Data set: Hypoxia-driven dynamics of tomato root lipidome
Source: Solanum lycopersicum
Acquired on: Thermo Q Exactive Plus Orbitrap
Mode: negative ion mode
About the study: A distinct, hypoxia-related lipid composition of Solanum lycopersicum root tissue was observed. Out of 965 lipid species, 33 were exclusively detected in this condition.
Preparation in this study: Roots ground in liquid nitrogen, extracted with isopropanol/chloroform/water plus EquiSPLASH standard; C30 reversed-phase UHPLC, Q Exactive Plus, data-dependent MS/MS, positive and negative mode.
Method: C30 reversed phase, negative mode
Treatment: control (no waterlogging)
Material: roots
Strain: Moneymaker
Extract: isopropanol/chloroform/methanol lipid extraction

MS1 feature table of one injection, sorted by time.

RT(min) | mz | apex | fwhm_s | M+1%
28.91 | 158.8921 | 2.3e5 | 8 | -
28.91 | 216.8481 | 2.2e5 | 10 | -
28.91 | 213.8466 | 2.2e5 | 8 | -
28.91 | 182.8608 | 2.2e5 | 10 | -
28.91 | 320.0599 | 2.1e5 | 10 | -
28.91 | 286.0270 | 1.8e5 | 10 | -
28.91 | 213.9102 | 1.8e5 | 13 | -
28.91 | 194.8825 | 1.7e5 | 6 | -
28.91 | 211.8456 | 1.5e5 | 8 | -
28.91 | 293.0492 | 1.5e5 | 13 | -
28.91 | 129.9745 | 1.5e5 | 10 | -
28.91 | 182.8559 | 1.5e5 | 8 | -
28.91 | 173.8682 | 1.4e5 | 10 | -
28.91 | 234.9237 | 1.4e5 | 11 | -
28.91 | 172.9403 | 1.3e5 | 10 | -
28.91 | 191.8830 | 1.3e5 | 10 | -
28.91 | 386.2085 | 1.2e5 | 8 | -
28.91 | 314.0972 | 1.2e5 | 114 | -
28.91 | 157.8999 | 1.1e5 | 11 | -
28.91 | 103.9751 | 1.1e5 | 8 | -
28.91 | 129.8781 | 9.9e4 | 8 | -
28.91 | 316.9474 | 9.8e4 | 28 | -
28.91 | 336.8555 | 9.7e4 | 10 | -
28.91 | 422.1855 | 9.6e4 | 10 | -
28.91 | 193.8831 | 9.4e4 | 10 | -
28.91 | 166.8902 | 9.0e4 | 8 | -
28.91 | 119.9457 | 9.0e4 | 24 | -
28.91 | 150.8885 | 8.9e4 | 10 | -
28.91 | 179.8560 | 8.8e4 | 8 | -
28.91 | 296.8933 | 8.6e4 | 8 | -
28.91 | 181.8564 | 8.3e4 | 10 | -
28.91 | 243.9529 | 8.3e4 | 29 | -
28.91 | 140.8987 | 8.0e4 | 11 | -
28.91 | 509.4939 | 7.3e4 | 15 | -
28.91 | 184.8579 | 7.3e4 | 15 | -
28.91 | 143.8978 | 7.1e4 | 6 | -
28.91 | 565.5564 | 7.0e4 | 11 | -
28.91 | 260.9662 | 6.9e4 | 8 | -
28.91 | 537.5254 | 6.8e4 | 18 | -
28.91 | 192.8556 | 6.7e4 | 6 | -
28.91 | 131.8751 | 6.7e4 | 8 | -
28.91 | 334.8551 | 6.7e4 | 10 | -
28.91 | 105.0179 | 6.7e4 | 28 | -
28.91 | 193.8540 | 6.5e4 | 11 | -
28.91 | 551.5411 | 5.9e4 | 16 | -
28.91 | 134.9206 | 5.8e4 | 15 | -
28.91 | 258.9009 | 5.4e4 | 6 | -
28.91 | 195.8546 | 5.4e4 | 24 | -
28.91 | 178.8825 | 5.2e4 | 15 | -
28.93 | 284.8671 | 4.9e5 | 123 | -
28.93 | 248.9710 | 1.1e5 | 26 | -
28.93 | 285.0317 | 8.6e4 | 29 | -
28.93 | 249.0903 | 7.9e4 | 16 | -
28.93 | 677.6821 | 7.7e4 | 13 | -
28.93 | 146.9224 | 7.2e4 | 34 | -
28.93 | 579.5721 | 6.7e4 | 8 | -
28.93 | 593.5879 | 6.2e4 | 21 | -
28.93 | 523.5095 | 6.1e4 | 10 | -
28.93 | 369.1939 | 5.9e4 | 66 | -
28.93 | 396.8910 | 5.4e4 | 112 | -
28.96 | 256.8750 | 1.0e5 | 133 | -
28.96 | 621.6191 | 5.7e4 | 13 | -
28.99 | 112.9977 | 8.4e4 | 26 | -
29.04 | 520.9099 | 8.9e4 | 75 | -
29.07 | 795.7604 | 4.7e5 | 6 | 57
29.07 | 117.9350 | 2.9e5 | 134 | -
29.07 | 112.9450 | 1.9e5 | 53 | -
29.23 | 134.0460 | 9.6e4 | 1473 | -
29.26 | 809.7765 | 1.5e5 | 6 | 80
29.26 | 112.0027 | 7.1e4 | 689 | -
29.37 | 112.9809 | 2.4e5 | 18 | -
29.45 | 286.8654 | 2.9e5 | 144 | -
29.45 | 255.8222 | 1.6e5 | 62 | -
29.45 | 258.8757 | 1.4e5 | 125 | -
29.45 | 252.8771 | 9.9e4 | 102 | -
29.45 | 259.8157 | 7.7e4 | 70 | -
29.45 | 495.4787 | 7.4e4 | 37 | -
29.45 | 254.8754 | 6.5e4 | 83 | -
29.45 | 425.4002 | 6.2e4 | 52 | -
29.45 | 272.0195 | 5.6e4 | 81 | -
29.47 | 509.4939 | 7.8e4 | 15 | 25
29.47 | 439.4158 | 7.5e4 | 118 | -
29.47 | 355.0737 | 7.2e4 | 113 | -
29.47 | 433.3688 | 6.3e4 | 66 | -
29.47 | 249.0895 | 6.1e4 | 34 | -
29.47 | 397.3690 | 5.5e4 | 19 | -
29.47 | 621.6189 | 5.4e4 | 8 | -
29.50 | 467.4471 | 8.5e4 | 52 | -
29.58 | 112.9808 | 2.1e5 | 6 | -
29.58 | 125.0231 | 8.3e4 | 1048 | -
29.61 | 837.8071 | 3.5e5 | 6 | 76
29.74 | 112.9977 | 8.4e4 | 37 | -
29.82 | 190.8551 | 5.3e4 | 105 | -
29.85 | 369.1939 | 6.4e4 | 97 | -
29.88 | 112.9801 | 2.1e5 | 21 | -
29.93 | 369.2430 | 5.1e4 | 26 | -
29.99 | 113.0229 | 2.7e5 | 62 | -
29.99 | 158.8920 | 6.0e4 | 6 | -
30.01 | 193.0863 | 5.8e4 | 261 | -
30.04 | 879.8536 | 2.1e5 | 6 | -
30.04 | 481.4628 | 8.5e4 | 71 | -
30.07 | 128.0341 | 9.1e4 | 639 | -
30.07 | 453.4316 | 7.1e4 | 143 | -
30.12 | 112.9806 | 2.2e5 | 29 | -
30.12 | 112.9458 | 1.9e5 | 24 | -
30.12 | 172.0970 | 8.6e4 | 1296 | -
30.12 | 311.1688 | 7.3e4 | 92 | -
30.18 | 233.1656 | 6.7e4 | 149 | -
30.20 | 158.8921 | 6.5e4 | 24 | -
30.39 | 112.9802 | 2.3e5 | 32 | -
30.42 | 137.0232 | 2.2e5 | 548 | -
30.42 | 103.0386 | 2.2e5 | 388 | -
30.45 | 372.2269 | 6.7e4 | 164 | -
30.45 | 193.0346 | 6.6e4 | 309 | -
30.47 | 112.9460 | 2.1e5 | 15 | -
30.47 | 367.9066 | 1.7e5 | 238 | -
30.47 | 295.1816 | 9.4e4 | 100 | -
30.47 | 112.9977 | 8.2e4 | 16 | -
30.47 | 369.2428 | 6.0e4 | 45 | -
30.50 | 158.8920 | 6.5e4 | 10 | -
30.50 | 164.8351 | 5.7e4 | 84 | -
30.53 | 193.8149 | 2.5e5 | 107 | -
30.53 | 319.8173 | 6.0e4 | 123 | -
30.55 | 179.8396 | 4.3e5 | 136 | -
30.55 | 181.8367 | 4.3e5 | 130 | -
30.55 | 220.8138 | 2.3e5 | 146 | -
30.55 | 162.8381 | 1.8e5 | 118 | -
30.55 | 183.8337 | 1.6e5 | 120 | -
30.55 | 222.8108 | 8.8e4 | 107 | -
30.55 | 395.9978 | 5.3e4 | 126 | -
30.58 | 160.8409 | 1.9e5 | 112 | -
30.58 | 325.1845 | 6.1e4 | 128 | -
30.61 | 112.9450 | 2.1e5 | 8 | -
30.63 | 112.9975 | 6.2e4 | 6 | -
30.63 | 351.1968 | 5.2e4 | 177 | -
30.66 | 198.8077 | 1.2e5 | 92 | -
30.66 | 427.2852 | 5.9e4 | 147 | -
30.69 | 113.0230 | 3.0e5 | 36 | -
30.69 | 384.2628 | 3.0e5 | 329 | -
30.69 | 129.0181 | 2.3e5 | 908 | -
30.69 | 459.2908 | 6.8e4 | 125 | -
30.69 | 203.7985 | 6.2e4 | 37 | -
30.72 | 158.8920 | 7.6e4 | 10 | -
30.74 | 163.1116 | 6.6e4 | 232 | -
30.77 | 341.2400 | 1.7e5 | 230 | -
30.80 | 299.9192 | 5.1e5 | 326 | -
30.80 | 119.1065 | 1.3e5 | 713 | -
30.80 | 321.8143 | 6.5e4 | 44 | -
30.80 | 241.7577 | 5.7e4 | 63 | -
30.82 | 218.8168 | 2.6e5 | 131 | -
30.85 | 113.0234 | 2.9e5 | 11 | -
30.85 | 112.9804 | 2.4e5 | 39 | -
30.85 | 112.9976 | 7.9e4 | 15 | -
30.88 | 294.1794 | 7.3e4 | 332 | -
30.90 | 165.9781 | 8.8e4 | 454 | -
30.90 | 257.8567 | 8.2e4 | 105 | -
30.90 | 166.0500 | 6.8e4 | 366 | -
30.93 | 242.0821 | 8.2e4 | 318 | -
30.93 | 158.8920 | 6.0e4 | 15 | -
30.93 | 327.2543 | 5.4e4 | 70 | -
30.96 | 300.9195 | 7.1e4 | 123 | -
30.96 | 112.9975 | 6.7e4 | 6 | -
30.96 | 242.1759 | 5.5e4 | 87 | -
30.96 | 385.2659 | 5.3e4 | 168 | -
31.01 | 165.0184 | 1.0e5 | 245 | -
31.04 | 113.0229 | 3.2e5 | 15 | -
31.09 | 227.9815 | 1.5e5 | 603 | -
31.09 | 187.1332 | 5.9e4 | 107 | -
31.12 | 112.9976 | 8.7e4 | 10 | -
31.12 | 475.1795 | 6.0e4 | 50 | -
31.12 | 297.8692 | 5.6e4 | 16 | -
31.17 | 277.8213 | 2.0e5 | 126 | -
31.17 | 162.0187 | 1.4e5 | 1113 | -
31.17 | 259.8537 | 7.3e4 | 63 | -
31.20 | 121.0282 | 3.2e5 | 863 | -
31.20 | 113.0238 | 2.5e5 | 16 | -
31.25 | 138.0185 | 4.5e5 | 478 | -
31.25 | 103.0386 | 2.2e5 | 53 | -
31.25 | 137.0344 | 6.4e4 | 530 | -
31.25 | 112.9717 | 5.9e4 | 36 | -
31.28 | 112.9807 | 2.7e5 | 29 | -
31.34 | 112.9459 | 2.4e5 | 45 | -
31.39 | 194.0816 | 3.6e5 | 717 | -
31.47 | 112.9803 | 3.1e5 | 57 | -
31.47 | 158.8921 | 9.2e4 | 31 | -
31.53 | 112.9976 | 8.6e4 | 11 | -
31.53 | 368.9616 | 7.9e4 | 214 | -
31.53 | 173.1174 | 7.1e4 | 572 | -
31.61 | 354.2158 | 7.7e4 | 219 | -
31.61 | 177.0396 | 6.0e4 | 84 | -
31.63 | 112.9801 | 2.7e5 | 15 | -
31.63 | 145.0859 | 1.9e5 | 1235 | -
31.71 | 112.9907 | 9.4e4 | 70 | -
31.74 | 112.9976 | 1.2e5 | 8 | -
31.85 | 353.2124 | 2.5e5 | 653 | -
31.90 | 158.8921 | 8.8e4 | 29 | -
31.93 | 207.1385 | 3.0e5 | 652 | -
31.93 | 261.1344 | 1.1e5 | 917 | -
31.93 | 195.0850 | 5.9e4 | 81 | -
31.96 | 113.0242 | 1.3e5 | 10 | -
31.96 | 527.4666 | 6.2e4 | 81 | -
32.01 | 112.9802 | 3.1e5 | 47 | -
32.01 | 223.0456 | 1.1e5 | 1442 | -
32.06 | 152.0342 | 1.7e5 | 691 | -
32.06 | 112.9975 | 1.1e5 | 42 | -
32.09 | 158.8920 | 9.0e4 | 8 | -
32.15 | 407.1688 | 2.4e5 | 465 | -
32.15 | 229.1442 | 5.2e4 | 100 | -
32.17 | 155.0339 | 5.9e4 | 143 | -
32.20 | 114.9885 | 2.0e5 | 206 | -
32.20 | 187.0605 | 7.0e4 | 89 | -
32.25 | 139.0025 | 1.4e5 | 911 | -
32.25 | 239.0671 | 1.1e5 | 603 | -
32.25 | 158.8920 | 8.8e4 | 10 | -
32.25 | 169.0497 | 6.7e4 | 818 | -
32.33 | 408.1722 | 5.4e4 | 277 | -
32.36 | 103.0386 | 2.2e5 | 70 | -
32.36 | 127.0388 | 1.2e5 | 716 | -
32.36 | 112.9713 | 5.9e4 | 24 | -
32.39 | 225.0612 | 1.4e5 | 936 | -
32.42 | 112.9809 | 3.1e5 | 18 | -
32.44 | 158.8920 | 8.6e4 | 13 | -
32.55 | 209.8333 | 7.1e4 | 120 | -
32.60 | 215.0093 | 7.5e4 | 215 | -
32.66 | 113.0241 | 1.9e5 | 6 | -
32.69 | 112.9803 | 3.5e5 | 76 | -
32.74 | 113.0229 | 3.6e5 | 26 | -
32.74 | 158.8921 | 1.0e5 | 16 | -
32.77 | 112.9977 | 8.2e4 | 19 | -
32.79 | 112.9460 | 2.7e5 | 18 | -
32.79 | 112.9918 | 5.8e4 | 39 | -
32.90 | 112.9976 | 1.1e5 | 24 | -
32.93 | 208.1419 | 5.5e4 | 55 | -
32.96 | 113.0233 | 3.6e5 | 8 | -
33.01 | 112.9456 | 2.9e5 | 11 | -
33.01 | 438.2092 | 2.5e5 | 457 | -
33.01 | 207.8362 | 1.8e5 | 455 | -
33.06 | 112.9802 | 2.8e5 | 21 | -
33.06 | 112.9719 | 6.5e4 | 37 | -
33.12 | 158.8921 | 9.8e4 | 24 | -
33.17 | 205.8391 | 2.0e5 | 446 | -
33.33 | 113.0235 | 3.3e5 | 8 | -
33.42 | 112.9448 | 2.9e5 | 37 | -
33.42 | 211.0971 | 6.2e4 | 241 | -
33.50 | 158.8921 | 1.1e5 | 15 | -
33.50 | 527.8736 | 7.6e4 | 165 | -
33.55 | 658.3359 | 5.2e4 | 172 | -
33.63 | 113.0228 | 3.8e5 | 26 | -
33.66 | 112.9977 | 9.7e4 | 21 | -
33.66 | 212.8449 | 5.5e4 | 18 | -
33.69 | 113.0594 | 6.0e4 | 162 | -
33.71 | 112.9803 | 3.0e5 | 26 | -
33.71 | 158.8920 | 9.7e4 | 15 | -
33.79 | 483.2114 | 1.4e5 | 444 | -
33.82 | 103.0386 | 2.3e5 | 50 | -
33.82 | 163.0027 | 6.0e4 | 261 | -
33.87 | 112.9804 | 3.2e5 | 28 | -
33.90 | 158.8920 | 9.4e4 | 11 | -
33.90 | 309.2073 | 7.6e4 | 52 | -
33.98 | 112.9459 | 2.7e5 | 16 | -
34.01 | 112.9808 | 2.4e5 | 6 | -
34.01 | 201.0762 | 9.2e4 | 892 | -
34.06 | 113.0234 | 3.3e5 | 13 | -
34.20 | 112.9444 | 2.4e5 | 19 | -
34.20 | 212.8449 | 6.5e4 | 19 | -
34.33 | 112.9804 | 2.9e5 | 24 | -
34.41 | 112.9804 | 3.1e5 | 23 | -
34.47 | 112.9976 | 7.8e4 | 34 | -
34.50 | 158.8920 | 1.1e5 | 15 | -
34.52 | 439.2122 | 5.1e4 | 154 | -
34.58 | 112.9974 | 9.0e4 | 8 | -
34.60 | 112.9802 | 2.9e5 | 16 | -
34.60 | 598.1913 | 1.2e5 | 403 | -
34.68 | 113.0229 | 3.7e5 | 34 | -
34.68 | 112.9808 | 2.8e5 | 11 | -
34.68 | 112.9976 | 8.1e4 | 10 | -
34.77 | 158.8920 | 1.1e5 | 8 | -
34.79 | 112.9447 | 2.7e5 | 15 | -
34.93 | 112.9803 | 3.2e5 | 31 | -
34.95 | 158.8921 | 1.0e5 | 11 | -
35.01 | 112.9802 | 3.1e5 | 42 | -
35.01 | 112.9722 | 5.7e4 | 37 | -
35.04 | 113.0236 | 3.4e5 | 11 | -
35.06 | 158.8920 | 1.1e5 | 6 | -
35.14 | 112.9805 | 3.2e5 | 37 | -
35.14 | 112.9976 | 9.1e4 | 18 | -
35.20 | 112.9975 | 6.0e4 | 13 | -
35.31 | 213.1128 | 5.2e4 | 29 | -
35.33 | 158.8921 | 1.0e5 | 24 | -
35.41 | 112.9977 | 8.3e4 | 21 | -
35.50 | 113.0238 | 2.6e5 | 26 | -
35.50 | 112.9717 | 6.5e4 | 36 | -
35.60 | 459.8864 | 5.4e4 | 96 | -
35.68 | 190.9997 | 6.4e4 | 122 | -
35.77 | 112.9454 | 2.8e5 | 42 | -
35.79 | 158.8921 | 1.1e5 | 36 | -
35.82 | 112.9805 | 3.3e5 | 21 | -
35.82 | 112.9805 | 2.9e5 | 36 | -
35.85 | 113.0228 | 3.6e5 | 31 | -
35.93 | 112.9802 | 3.4e5 | 32 | -
35.93 | 179.0553 | 6.6e4 | 52 | -
35.98 | 112.9976 | 9.3e4 | 21 | -
36.04 | 413.8964 | 5.4e4 | 170 | -
36.06 | 112.9809 | 3.5e5 | 21 | -
36.20 | 323.0474 | 5.8e4 | 177 | -
36.25 | 112.9975 | 8.0e4 | 26 | -
36.33 | 113.0230 | 3.5e5 | 8 | -
36.44 | 112.9808 | 3.6e5 | 11 | -
36.52 | 112.9804 | 3.4e5 | 18 | -
36.52 | 112.9457 | 2.8e5 | 15 | -
36.52 | 158.8921 | 1.1e5 | 36 | -
36.55 | 128.9583 | 2.0e5 | 392 | -
36.63 | 112.9800 | 2.7e5 | 11 | -
36.63 | 112.9974 | 8.3e4 | 39 | -
36.63 | 112.9720 | 6.3e4 | 29 | -
36.66 | 520.9100 | 1.0e5 | 156 | -
36.68 | 113.0237 | 3.5e5 | 15 | -
36.68 | 239.1287 | 9.2e4 | 774 | -
36.74 | 152.9948 | 1.2e5 | 837 | -
36.85 | 156.8938 | 1.9e5 | 264 | -
36.87 | 112.9804 | 3.1e5 | 23 | -
36.87 | 553.2050 | 1.1e5 | 344 | -
36.87 | 215.8680 | 6.0e4 | 160 | -
36.98 | 112.9461 | 2.3e5 | 10 | -
37.06 | 112.9806 | 3.1e5 | 37 | -
37.06 | 112.9449 | 2.9e5 | 15 | -
37.09 | 158.8920 | 1.0e5 | 18 | -
37.17 | 249.9780 | 2.8e5 | 491 | -
37.20 | 112.9972 | 7.8e4 | 26 | -
37.22 | 158.8920 | 1.0e5 | 6 | -
37.33 | 112.9803 | 3.1e5 | 36 | -
37.33 | 129.0180 | 2.2e5 | 123 | -
37.39 | 158.8920 | 1.1e5 | 10 | -
37.39 | 112.9973 | 6.9e4 | 16 | -
37.44 | 112.9458 | 3.0e5 | 31 | -
37.47 | 113.0239 | 2.4e5 | 13 | -
37.47 | 158.8920 | 1.2e5 | 11 | -
37.55 | 453.2260 | 7.4e4 | 303 | -
37.60 | 497.2522 | 7.2e4 | 68 | -
37.63 | 112.9806 | 3.6e5 | 34 | -
37.63 | 112.9974 | 7.6e4 | 21 | -
37.66 | 158.8920 | 1.1e5 | 13 | -
37.66 | 496.1889 | 7.3e4 | 248 | -
37.71 | 112.9803 | 3.1e5 | 34 | -
37.71 | 112.9976 | 1.0e5 | 18 | -
37.76 | 103.0386 | 2.3e5 | 240 | -
37.90 | 158.8920 | 1.0e5 | 10 | -
37.95 | 248.9736 | 5.1e4 | 76 | -
38.01 | 112.9447 | 2.7e5 | 10 | -
38.06 | 112.9459 | 2.9e5 | 24 | -
38.06 | 113.0239 | 2.8e5 | 23 | -
38.06 | 112.9971 | 7.8e4 | 19 | -
38.06 | 215.0920 | 5.3e4 | 339 | -
38.11 | 158.8920 | 9.4e4 | 10 | -
38.17 | 112.9803 | 3.1e5 | 32 | -
38.25 | 102.9553 | 7.6e4 | 292 | -
38.28 | 112.9977 | 8.1e4 | 69 | -
38.30 | 113.0229 | 3.8e5 | 19 | -
38.30 | 112.9808 | 2.9e5 | 18 | -
38.33 | 112.9888 | 3.8e5 | 6 | -
38.33 | 597.1887 | 3.2e5 | 391 | -
38.33 | 113.0242 | 2.0e5 | 15 | -
38.33 | 112.9899 | 1.8e5 | 6 | -
38.33 | 187.9411 | 1.7e5 | 35 | -
38.33 | 229.9369 | 7.3e4 | 15 | -
38.36 | 100.9447 | 7.3e4 | 52 | -
38.36 | 306.9191 | 5.9e4 | 8 | -
38.36 | 158.9900 | 5.6e4 | 97 | -
38.39 | 117.9349 | 5.5e5 | 5 | -
38.39 | 238.9319 | 5.1e5 | 13 | -
38.39 | 204.9398 | 4.4e5 | 250 | -
38.39 | 232.9297 | 4.0e5 | 73 | -
38.39 | 235.9307 | 3.5e5 | 13 | -
38.39 | 198.9411 | 2.9e5 | 131 | -
38.39 | 201.9402 | 2.7e5 | 305 | -
38.39 | 202.9390 | 2.7e5 | 266 | -
38.39 | 114.9884 | 2.4e5 | 115 | -
38.39 | 112.9463 | 2.4e5 | 11 | -
38.39 | 158.8920 | 1.6e5 | 21 | -
38.39 | 206.9419 | 1.5e5 | 254 | -
38.39 | 203.9403 | 1.5e5 | 196 | -
38.39 | 200.9394 | 1.4e5 | 292 | -
38.39 | 583.1362 | 1.3e5 | 6 | -
38.39 | 303.9135 | 9.0e4 | 6 | -
38.39 | 175.8878 | 5.8e4 | 18 | -
38.41 | 332.9220 | 1.8e5 | 5 | -
38.41 | 452.9228 | 1.5e5 | 5 | -
38.41 | 127.0363 | 1.5e5 | 8 | -
38.41 | 196.9463 | 1.3e5 | 5 | -
38.41 | 328.9038 | 1.2e5 | 5 | -
38.41 | 400.9094 | 1.2e5 | 5 | -
38.41 | 130.9564 | 8.0e4 | 5 | -
38.41 | 157.0106 | 7.3e4 | 11 | -
38.41 | 172.8888 | 6.1e4 | 18 | -
38.41 | 142.9950 | 5.4e4 | 5 | -
38.44 | 157.8999 | 2.9e5 | 8 | -
38.44 | 261.9141 | 2.6e5 | 13 | -
38.44 | 195.9914 | 2.3e5 | 8 | -
38.44 | 260.9162 | 2.3e5 | 10 | -
38.44 | 115.9142 | 1.2e5 | 21 | -
